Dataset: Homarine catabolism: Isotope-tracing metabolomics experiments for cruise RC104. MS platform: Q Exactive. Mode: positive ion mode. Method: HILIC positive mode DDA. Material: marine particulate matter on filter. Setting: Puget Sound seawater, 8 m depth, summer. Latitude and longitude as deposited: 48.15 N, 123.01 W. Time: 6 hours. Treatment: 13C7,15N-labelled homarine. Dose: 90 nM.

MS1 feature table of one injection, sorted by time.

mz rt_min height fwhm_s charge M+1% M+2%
115.557 11.26 2.3e4 60 - - -
180.105 11.26 1.4e4 27 - - -
212.020 11.26 1.1e4 40 - - -
823.067 11.26 8.7e3 8 - - -
156.977 11.28 4.5e4 83 - - -
174.011 11.28 1.5e4 31 - - -
191.103 11.31 1.2e4 19 - - -
197.116 11.31 9.6e3 20 - - -
73.065 11.33 2.6e4 37 - - -
193.134 11.33 1.3e4 71 - - -
246.110 11.33 1.2e4 16 - - -
174.004 11.33 1.0e4 60 - - -
195.007 11.33 9.2e3 41 - - -
117.955 11.35 2.3e4 40 - - -
185.987 11.35 1.5e4 46 - - -
760.028 11.35 1.1e4 20 - - -
133.968 11.35 9.6e3 22 - - -
101.035 11.35 6.7e3 9 - - -
180.073 11.37 2.1e4 31 - - -
167.958 11.37 1.5e4 68 - - -
101.083 11.37 1.3e4 21 - - -
202.041 11.37 1.2e4 61 - - -
187.126 11.37 7.9e3 16 - - -
129.102 11.39 3.8e4 89 - - -
198.965 11.39 3.4e4 35 - - -
315.880 11.39 1.6e4 29 - - -
186.971 11.39 1.6e4 57 - - -
260.114 11.39 1.4e4 15 - - -
98.072 11.39 7.7e3 13 - - -
132.102 11.41 2.4e4 6 - - -
277.953 11.41 2.1e4 22 - - -
385.849 11.41 1.7e4 24 - - -
383.852 11.41 1.4e4 16 - - -
275.956 11.41 1.3e4 40 - - -
128.118 11.41 9.0e3 35 - - -
403.193 11.41 8.7e3 15 - - -
187.984 11.41 8.1e3 10 - - -
293.930 11.43 2.8e4 22 - - -
301.906 11.43 2.8e4 27 - - -
294.885 11.43 2.4e4 16 - - -
200.962 11.43 2.2e4 58 - - -
252.904 11.43 2.0e4 16 - - -
313.883 11.43 1.7e4 27 - - -
191.025 11.43 1.4e4 7 - - -
295.927 11.43 1.4e4 37 - - -
299.909 11.43 1.4e4 25 - - -
178.123 11.43 7.9e3 14 - - -
401.827 11.43 7.8e3 9 - - -
236.926 11.43 7.2e3 11 - - -
121.069 11.43 7.0e3 11 - - -
193.053 11.45 4.3e4 20 - - -
265.929 11.45 2.6e4 16 - - -
293.924 11.45 2.5e4 24 - - -
189.028 11.45 2.4e4 12 - - -
303.903 11.45 2.3e4 13 - - -
267.927 11.45 2.2e4 13 - - -
250.907 11.45 2.1e4 14 - - -
263.932 11.45 1.9e4 20 - - -
99.980 11.45 1.7e4 13 - - -
288.000 11.45 1.7e4 5 - - -
296.882 11.45 1.4e4 20 - - -
305.907 11.45 1.3e4 21 - - -
210.058 11.45 8.5e3 16 - - -
157.939 11.45 8.1e3 11 - - -
317.877 11.45 7.8e3 13 - - -
222.041 11.45 6.9e3 13 - - -
186.028 11.47 5.6e4 49 - - -
145.001 11.47 2.2e4 23 - - -
175.071 11.47 1.5e4 24 - - -
133.074 11.47 1.5e4 16 - - -
113.071 11.47 1.3e4 20 - - -
316.056 11.47 1.1e4 11 - - -
261.984 11.47 1.0e4 9 - - -
117.991 11.47 9.7e3 21 - - -
102.536 11.47 9.7e3 16 - - -
163.011 11.47 8.2e3 9 - - -
126.103 11.47 8.1e3 11 - - -
257.989 11.50 4.4e4 7 - - -
259.987 11.50 3.6e4 13 - - -
95.050 11.50 3.0e4 19 - - -
199.998 11.50 2.7e4 12 - - -
216.963 11.50 2.0e4 11 - - -
218.960 11.50 1.9e4 9 - - -
260.953 11.50 1.8e4 5 - - -
242.987 11.50 1.5e4 10 - - -
206.102 11.50 1.4e4 38 - - -
232.940 11.50 1.3e4 8 - - -
288.973 11.50 1.2e4 8 - - -
162.015 11.50 9.5e3 8 - - -
112.062 11.50 7.4e3 29 - - -
214.974 11.52 5.4e4 7 - - -
117.114 11.52 4.5e4 9 - - -
242.020 11.52 3.3e4 11 - - -
143.045 11.52 3.1e4 27 - - -
183.160 11.52 2.5e4 62 - - -
155.087 11.52 2.5e4 7 - - -
216.971 11.52 2.1e4 6 - - -
286.976 11.52 1.9e4 11 - - -
132.066 11.52 1.5e4 26 - - -
112.089 11.52 1.4e4 10 - - -
235.104 11.52 1.3e4 10 - - -
130.134 11.52 1.2e4 29 - - -
241.024 11.52 1.1e4 8 - - -
104.037 11.52 1.1e4 32 - - -
198.128 11.52 9.3e3 94 - - -
437.996 11.55 4.3e4 44 - - -
112.076 11.55 3.9e4 53 - - -
146.081 11.55 2.1e4 34 - - -
131.082 11.55 1.7e4 32 - - -
167.061 11.55 1.6e4 44 - - -
77.039 11.55 9.4e3 12 - - -
256.165 11.55 7.3e3 22 - - -
264.065 11.55 7.0e3 23 - - -
73.077 11.57 3.5e4 138 - - -
200.042 11.57 3.3e4 175 - - -
252.068 11.57 2.5e4 8 - - -
115.059 11.57 2.4e4 20 - - -
140.067 11.57 2.0e4 143 - - -
165.051 11.57 1.6e4 17 - - -
280.999 11.57 1.2e4 55 - - -
184.045 11.57 1.2e4 10 - - -
134.081 11.57 1.0e4 23 - - -
106.038 11.57 1.0e4 24 - - -
91.053 11.57 9.3e3 17 - - -
134.096 11.57 8.1e3 10 - - -
353.981 11.57 8.1e3 16 - - -
201.039 11.59 3.9e4 178 - - -
414.980 11.59 2.2e4 174 - - -
151.035 11.59 1.8e4 62 - - -
134.118 11.59 1.3e4 17 - - -
162.984 11.59 1.2e4 71 - - -
396.395 11.59 1.2e4 59 - - -
303.118 11.59 1.0e4 13 - - -
196.075 11.59 1.0e4 9 - - -
321.106 11.59 8.9e3 10 - - -
107.061 11.59 7.9e3 52 - - -
359.138 11.59 7.3e3 5 - - -
137.056 11.59 7.3e3 7 - - -
350.017 11.59 7.1e3 7 - - -
183.078 11.59 7.0e3 13 - - -
275.124 11.62 3.5e4 17 - - -
159.017 11.62 3.4e4 20 - - -
86.097 11.62 2.9e4 45 - - -
67.042 11.62 2.3e4 65 - - -
320.109 11.62 1.6e4 27 - - -
503.911 11.62 1.5e4 43 - - -
259.008 11.62 1.4e4 47 - - -
152.038 11.62 1.4e4 11 - - -
195.069 11.62 1.3e4 10 - - -
148.004 11.62 1.2e4 11 - - -
254.065 11.62 9.5e3 8 - - -
287.001 11.62 9.0e3 10 - - -
115.095 11.62 8.5e3 41 - - -
269.974 11.62 7.8e3 8 - - -
117.139 11.62 7.5e3 13 - - -
368.958 11.62 7.4e3 13 - - -
229.010 11.62 7.2e3 10 - - -
127.020 11.62 6.8e3 5 - - -
189.018 11.64 1.9e4 11 - - -
179.054 11.64 1.7e4 34 - - -
202.107 11.64 1.5e4 13 - - -
647.883 11.64 1.5e4 16 - - -
168.025 11.64 1.4e4 60 - - -
288.035 11.64 1.4e4 11 - - -
376.014 11.64 1.1e4 7 - - -
164.612 11.64 1.0e4 8 - - -
329.964 11.64 8.9e3 55 - - -
246.022 11.64 8.6e3 10 - - -
71.069 11.64 7.1e3 10 - - -
158.165 11.66 4.8e4 184 - - -
156.991 11.66 4.5e4 113 - - -
158.015 11.66 4.1e4 175 - - -
234.069 11.66 1.3e4 14 - - -
154.948 11.66 1.2e4 10 - - -
500.948 11.66 1.2e4 24 - - -
254.999 11.66 1.1e4 171 - - -
178.082 11.66 9.2e3 144 - - -
542.940 11.68 2.2e4 27 - - -
496.917 11.68 1.7e4 29 - - -
439.994 11.68 1.7e4 35 - - -
204.123 11.68 1.3e4 17 - - -
243.016 11.68 1.2e4 118 - - -
454.960 11.68 1.1e4 23 - - -
230.248 11.68 6.5e3 21 - - -
84.012 11.71 5.6e4 58 - - -
314.000 11.71 5.5e4 51 - - -
73.532 11.71 4.5e4 106 - - -
99.041 11.71 1.3e4 100 - - -
140.047 11.71 1.2e4 14 - - -
123.065 11.71 1.1e4 157 - - -
162.128 11.71 1.1e4 63 - - -
74.531 11.71 1.0e4 29 - - -
83.536 11.71 9.9e3 55 - - -
181.994 11.71 7.9e3 44 - - -
184.181 11.71 6.9e3 14 - - -
140.004 11.73 4.6e4 102 - - -
136.063 11.73 3.7e4 9 - - -
185.026 11.73 1.8e4 51 - - -
158.986 11.73 1.8e4 51 - - -
398.967 11.73 1.7e4 175 - - -
